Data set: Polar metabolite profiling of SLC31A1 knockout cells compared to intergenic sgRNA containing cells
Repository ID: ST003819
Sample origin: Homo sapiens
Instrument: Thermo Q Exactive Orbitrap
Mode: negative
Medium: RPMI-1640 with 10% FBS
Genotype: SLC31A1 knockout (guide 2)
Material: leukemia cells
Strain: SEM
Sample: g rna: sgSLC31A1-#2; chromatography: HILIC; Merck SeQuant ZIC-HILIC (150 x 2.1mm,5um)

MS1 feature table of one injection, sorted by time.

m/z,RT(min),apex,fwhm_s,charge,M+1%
349.916,11.98,2.2e5,15,-,-
89.010,11.98,1.7e5,6,-,-
611.147,11.98,1.3e5,9,-,-
400.984,11.98,1.1e5,13,-,-
322.971,11.98,1.0e5,12,-,-
303.999,11.98,1.0e5,8,-,-
307.011,12.00,1.5e6,11,1,10
76.970,12.00,1.0e6,11,-,-
263.021,12.00,3.5e5,12,-,-
312.943,12.00,2.8e5,13,-,-
277.001,12.00,2.7e5,8,-,-
211.972,12.00,2.4e5,13,-,-
305.062,12.00,2.1e5,9,-,-
588.076,12.00,1.9e5,9,-,-
114.984,12.00,1.5e5,11,-,-
228.921,12.00,1.2e5,11,-,-
338.966,12.00,1.1e5,13,-,-
246.062,12.00,1.0e5,12,-,-
154.947,12.02,1.1e6,9,-,-
110.970,12.02,5.9e5,16,-,-
114.019,12.02,3.4e5,13,-,-
86.025,12.02,3.0e5,13,-,-
306.925,12.02,3.0e5,11,-,-
128.968,12.02,2.8e5,11,-,-
264.946,12.02,2.6e5,8,-,-
115.921,12.02,1.6e5,12,-,-
144.945,12.02,1.6e5,14,-,-
186.965,12.02,1.3e5,12,-,-
510.956,12.02,1.2e5,8,-,-
292.945,12.02,9.5e4,6,-,-
226.932,12.04,1.1e6,9,-,-
300.914,12.04,1.0e6,8,-,-
221.939,12.04,6.6e5,12,-,-
282.957,12.04,6.2e5,9,-,-
132.995,12.04,5.0e5,9,-,-
192.962,12.04,4.4e5,13,-,-
204.980,12.04,3.9e5,7,-,-
202.941,12.04,3.4e5,12,-,-
594.926,12.04,3.0e5,11,1,31
454.871,12.04,2.2e5,9,-,-
233.011,12.04,2.0e5,9,-,-
251.961,12.04,1.7e5,12,-,-
402.925,12.04,1.6e5,9,-,-
155.947,12.04,1.4e5,8,-,-
424.920,12.04,1.3e5,12,-,-
418.903,12.04,1.3e5,12,-,-
418.959,12.04,1.2e5,11,-,-
131.999,12.04,1.0e5,11,-,-
262.025,12.04,9.5e4,11,-,-
200.965,12.05,8.6e5,16,-,-
269.942,12.05,7.0e5,16,-,-
149.954,12.05,3.5e5,12,-,-
232.924,12.05,2.4e5,9,-,-
197.958,12.05,1.9e5,20,-,-
281.961,12.05,1.8e5,6,-,-
588.935,12.05,1.4e5,12,-,-
200.952,12.05,1.3e5,12,-,-
191.965,12.05,1.3e5,14,-,-
504.944,12.05,1.1e5,15,-,-
126.944,12.05,1.1e5,7,-,-
209.976,12.07,1.0e6,15,1,6
290.947,12.07,9.7e5,16,-,-
89.010,12.07,3.2e5,9,-,-
350.913,12.07,1.6e5,12,-,-
616.911,12.07,1.2e5,12,-,-
129.092,12.07,1.2e5,109,-,-
261.073,12.07,1.1e5,13,-,-
245.078,12.07,1.1e5,6,-,-
88.993,12.07,1.1e5,9,-,-
261.006,12.07,9.6e4,12,-,-
216.939,12.07,9.3e4,12,-,-
289.949,12.09,1.2e6,16,-,-
348.917,12.09,1.2e6,16,-,-
138.988,12.09,2.4e5,13,-,-
426.894,12.09,2.1e5,14,-,-
272.936,12.09,2.1e5,14,-,-
362.993,12.09,2.1e5,119,-,-
120.977,12.09,1.9e5,15,-,-
392.923,12.09,1.5e5,15,-,-
314.946,12.09,1.4e5,14,-,-
402.995,12.09,1.4e5,15,-,-
199.954,12.09,1.1e5,22,-,-
443.908,12.09,1.1e5,19,-,-
128.980,12.09,1.0e5,9,-,-
198.954,12.11,1.0e6,18,-,-
391.032,12.11,6.7e5,12,1,14
365.931,12.11,6.3e5,18,-,-
444.904,12.11,3.6e5,19,1,37
504.928,12.11,3.3e5,20,1,37
271.938,12.11,3.1e5,15,1,30
347.920,12.11,3.0e5,16,-,-
220.025,12.11,1.4e5,6,-,-
171.030,12.11,1.1e5,42,-,-
390.036,12.13,2.2e5,9,-,-
405.029,12.13,1.2e5,8,-,-
150.963,12.13,1.0e5,16,-,-
140.983,12.15,1.2e6,6,-,-
203.020,12.15,3.3e5,15,-,-
396.971,12.15,2.7e5,8,-,-
290.954,12.15,2.4e5,12,-,-
185.009,12.15,1.9e5,11,-,-
208.938,12.15,1.4e5,9,-,-
470.900,12.15,1.3e5,11,-,-
442.017,12.17,3.7e5,13,-,-
167.035,12.17,1.0e5,16,-,-
227.202,12.17,9.5e4,9,-,-
96.960,12.19,1.1e6,5,-,-
360.971,12.19,4.4e5,19,1,15
363.057,12.19,4.1e5,14,-,-
389.985,12.19,2.8e5,13,-,-
160.025,12.19,2.0e5,11,-,-
468.958,12.19,1.5e5,12,-,-
309.964,12.19,1.2e5,7,-,-
237.004,12.19,1.2e5,11,-,-
397.025,12.19,1.1e5,14,-,-
259.046,12.19,1.1e5,7,-,-
166.051,12.19,1.1e5,40,-,-
390.981,12.21,1.1e6,15,1,16
204.999,12.21,8.1e5,11,-,-
273.025,12.21,6.3e5,15,-,-
127.004,12.21,3.6e5,23,-,-
118.942,12.21,3.5e5,13,-,-
232.018,12.21,2.4e5,12,-,-
347.062,12.21,1.8e5,21,-,-
387.057,12.21,1.4e5,26,-,-
98.956,12.21,1.2e5,7,-,-
139.040,12.21,1.0e5,21,-,-
377.073,12.21,9.8e4,15,-,-
204.015,12.21,9.7e4,14,-,-
293.051,12.23,1.5e6,13,1,11
351.038,12.23,1.2e6,9,1,15
492.932,12.23,6.0e5,6,-,-
267.036,12.23,4.4e5,12,-,-
391.019,12.23,3.6e5,7,-,-
350.041,12.23,3.3e5,9,-,-
475.002,12.23,1.6e5,11,-,-
304.982,12.23,1.5e5,6,-,-
131.035,12.23,1.5e5,8,-,-
197.965,12.23,1.1e5,5,-,-
99.009,12.25,4.4e5,13,-,-
235.010,12.25,4.3e5,12,-,-
252.915,12.25,3.6e5,7,-,-
174.937,12.25,3.1e5,7,-,-
194.928,12.25,2.9e5,6,-,-
245.971,12.25,2.3e5,35,-,-
315.036,12.25,1.7e5,43,-,-
112.988,12.25,1.5e5,9,-,-
333.027,12.25,1.1e5,9,-,-
189.040,12.25,9.7e4,21,-,-
233.030,12.27,8.2e5,14,1,8
108.004,12.27,5.8e5,13,-,-
138.971,12.27,3.9e5,8,-,-
85.029,12.27,2.7e5,18,-,-
159.030,12.27,2.0e5,11,-,-
374.967,12.27,1.2e5,15,-,-
389.073,12.27,1.1e5,38,-,-
349.041,12.27,1.0e5,15,-,-
142.999,12.27,1.0e5,16,-,-
348.903,12.27,9.3e4,9,-,-
291.036,12.29,4.1e5,33,-,-
170.994,12.29,2.6e5,11,-,-
338.989,12.29,2.1e5,15,-,-
393.067,12.29,2.0e5,16,-,-
290.967,12.29,1.9e5,11,-,-
373.041,12.29,1.9e5,29,-,-
285.025,12.29,1.2e5,33,-,-
536.954,12.29,1.1e5,9,-,-
236.105,12.29,1.0e5,26,-,-
313.019,12.29,9.9e4,29,-,-
129.019,12.31,9.4e5,18,-,-
197.977,12.31,9.1e5,20,-,-
335.062,12.31,3.9e5,14,-,-
329.051,12.31,1.5e5,13,-,-
277.020,12.31,1.4e5,13,-,-
493.064,12.31,9.7e4,11,-,-
294.993,12.33,1.1e6,15,-,-
173.009,12.33,1.0e6,13,1,8
450.948,12.33,3.8e5,13,1,25
221.030,12.33,3.3e5,12,-,-
293.997,12.33,3.3e5,13,-,-
197.971,12.33,3.0e5,25,-,-
353.073,12.33,2.7e5,18,1,24
153.945,12.33,2.3e5,14,-,-
317.052,12.33,1.7e5,32,-,-
194.030,12.33,1.6e5,18,-,-
262.057,12.33,1.3e5,14,-,-
200.998,12.33,1.1e5,52,-,-
371.975,12.35,5.8e5,14,-,-
186.005,12.35,2.2e5,14,-,-
251.470,12.35,1.6e5,15,-,-
142.014,12.35,1.4e5,13,-,-
503.945,12.35,1.1e5,15,-,-
449.951,12.35,1.1e5,8,-,-
481.977,12.37,6.2e5,15,1,16
87.009,12.37,4.0e5,9,-,-
197.955,12.37,1.2e5,12,-,-
198.019,12.37,9.8e4,8,-,-
151.040,12.37,9.4e4,33,-,-
108.003,12.39,7.7e5,5,-,-
345.046,12.39,1.9e5,30,-,-
